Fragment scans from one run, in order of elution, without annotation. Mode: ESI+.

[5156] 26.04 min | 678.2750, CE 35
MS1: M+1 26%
247.1829 16
331.0838 4
348.1270 4
397.2588 6
414.2371 24
415.1808 15
432.2327 100
435.3360 9
462.9222 3
529.2681 2
634.5500 3
642.3995 3
643.4411 5
659.4163 7
660.3828 45
661.3065 4
668.6718 2
669.8121 2

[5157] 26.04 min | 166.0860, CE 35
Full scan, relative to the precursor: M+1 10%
120.0114 15
120.9302 100
149.9438 10

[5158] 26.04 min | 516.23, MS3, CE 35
171.0354 3
213.0637 11
231.0772 7
245.0787 8
286.1385 5
310.2332 3
328.2239 33
329.1713 3
346.1995 100
383.2387 3
387.1259 3
397.1733 2
415.3082 5
454.3555 3
470.3242 5
480.3412 5
481.3503 17
498.3286 45

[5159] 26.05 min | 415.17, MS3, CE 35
171.0668 6
245.1132 100
254.8052 3
282.1060 5
286.1451 37
300.3249 3
302.0759 13
325.1212 4
343.2104 2
351.2012 6
369.1487 20
370.2483 3
387.1330 52
397.2314 40

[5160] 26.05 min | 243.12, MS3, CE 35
131.9478 10
197.1376 100
224.9490 70

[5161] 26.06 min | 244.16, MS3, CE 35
132.9028 46
146.8530 21
198.0985 100
209.1212 14
215.7531 13
225.3354 32
226.2606 18

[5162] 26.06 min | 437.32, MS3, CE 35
138.0150 5
195.0754 4
225.0543 84
243.0706 100
332.1745 33
340.1913 17
350.1816 13
389.1069 2
419.3736 88

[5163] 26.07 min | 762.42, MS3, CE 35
243.0374 6
332.3668 6
401.4479 10
419.3605 31
437.2838 82
536.4076 30
564.2421 5
639.3295 6
657.3040 14
675.4188 8
690.2222 7
700.3889 5
716.5663 9
718.3786 8
726.3787 9
732.7312 7
734.3596 12
744.3771 100

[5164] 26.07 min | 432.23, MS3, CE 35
217.1441 14
296.2314 3
313.6805 2
331.3738 4
388.3781 4
397.2801 6
414.2510 100
415.1681 62

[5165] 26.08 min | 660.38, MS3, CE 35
278.7713 5
330.1578 5
371.3688 4
418.4745 4
432.4080 5
445.2245 59
474.3190 7
484.5715 4
493.3485 9
494.2864 10
511.2609 17
558.7897 10
607.3636 13
616.3236 19
624.4158 20
625.1665 11
642.3179 72
643.3155 100

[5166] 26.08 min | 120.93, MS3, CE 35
92.9053 82
93.9024 53
104.0466 100

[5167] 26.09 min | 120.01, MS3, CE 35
93.0187 100
103.0143 97

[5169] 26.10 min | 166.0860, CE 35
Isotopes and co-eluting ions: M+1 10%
119.9079 100
148.8847 9

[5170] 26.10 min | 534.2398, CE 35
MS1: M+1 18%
245.1129 8
346.2502 5
364.2032 4
387.2443 4
397.2114 2
415.1668 44
498.1984 3
516.2179 100

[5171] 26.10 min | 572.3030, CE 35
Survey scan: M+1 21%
313.3062 4
331.2737 100
358.2204 12
359.2325 17
360.2930 3
537.3519 3
554.2961 78
555.2834 8

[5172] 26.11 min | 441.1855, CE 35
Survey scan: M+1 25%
167.9140 3
186.0599 4
244.1210 4
276.0834 100
293.9555 2
341.3089 3
405.3089 2
422.2980 7
423.3256 10
431.2752 2
432.4057 4
433.3540 4

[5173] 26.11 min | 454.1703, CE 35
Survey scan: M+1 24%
227.1218 8
244.1794 100
251.3140 11
338.2062 19
339.2486 10
341.2429 15
353.1132 9
379.9332 9
409.2392 22
417.1841 9
418.3629 9
419.3904 9
435.1973 49
435.8668 22
437.2971 8
442.7345 8
444.6713 62
445.3465 25

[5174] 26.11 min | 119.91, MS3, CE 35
80.0148 5
92.9012 100
93.8146 5
102.9864 43

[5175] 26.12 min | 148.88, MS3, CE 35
130.9662 100
139.6736 5

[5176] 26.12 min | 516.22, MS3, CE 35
213.0718 13
231.1583 6
245.0945 4
286.1729 5
310.1931 6
328.1758 28
329.1113 3
346.1844 100
352.1878 2
387.1949 3
397.1827 4
415.2521 3
470.2861 2
480.1612 3
481.2426 16
498.2628 34

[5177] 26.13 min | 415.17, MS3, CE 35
170.9113 7
185.0518 3
187.0699 3
227.0242 6
229.2461 7
245.0468 100
281.6628 5
282.3137 2
286.1154 29
300.3092 4
302.1729 11
351.0464 2
369.1006 11
387.2242 48
397.1912 57

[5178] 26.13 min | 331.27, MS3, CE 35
129.9445 19
147.0389 87
157.0762 6
185.0081 28
216.1176 5
234.1465 77
244.1622 17
295.2388 8
296.0888 5
313.1453 100
314.1688 20

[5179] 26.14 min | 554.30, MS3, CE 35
196.0226 4
224.1952 8
234.2789 3
244.0806 5
313.2567 12
331.1868 100
408.3712 5
536.5410 5
537.4540 6

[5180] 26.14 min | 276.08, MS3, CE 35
125.9267 4
137.9890 15
167.9531 36
186.0024 100

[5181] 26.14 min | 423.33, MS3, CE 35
219.3353 11
220.9703 16
294.5656 13
339.2529 30
349.3225 12
362.3389 17
380.4054 24
405.2515 100

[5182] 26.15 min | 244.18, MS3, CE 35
128.8881 7
130.0036 17
146.9687 97
208.9193 5
226.1260 5
227.2119 100

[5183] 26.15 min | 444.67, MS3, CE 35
272.2509 97
298.1696 98
336.6013 97
418.8692 39
426.8694 100

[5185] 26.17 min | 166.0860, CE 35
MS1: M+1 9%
119.9469 100
148.8934 9

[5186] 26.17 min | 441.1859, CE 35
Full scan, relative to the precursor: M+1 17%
137.9915 2
186.0527 3
276.0493 100
422.4042 3
423.2810 3

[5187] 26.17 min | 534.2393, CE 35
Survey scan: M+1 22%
245.1037 8
346.2531 6
364.1106 5
387.1647 3
397.2918 2
415.2145 38
516.2411 100

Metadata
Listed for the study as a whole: food metagenome, blank sample
Instrument: LTQ-FT (Thermo Fisher Scientific)
Run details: food: Natto; organism: food metagenome
Data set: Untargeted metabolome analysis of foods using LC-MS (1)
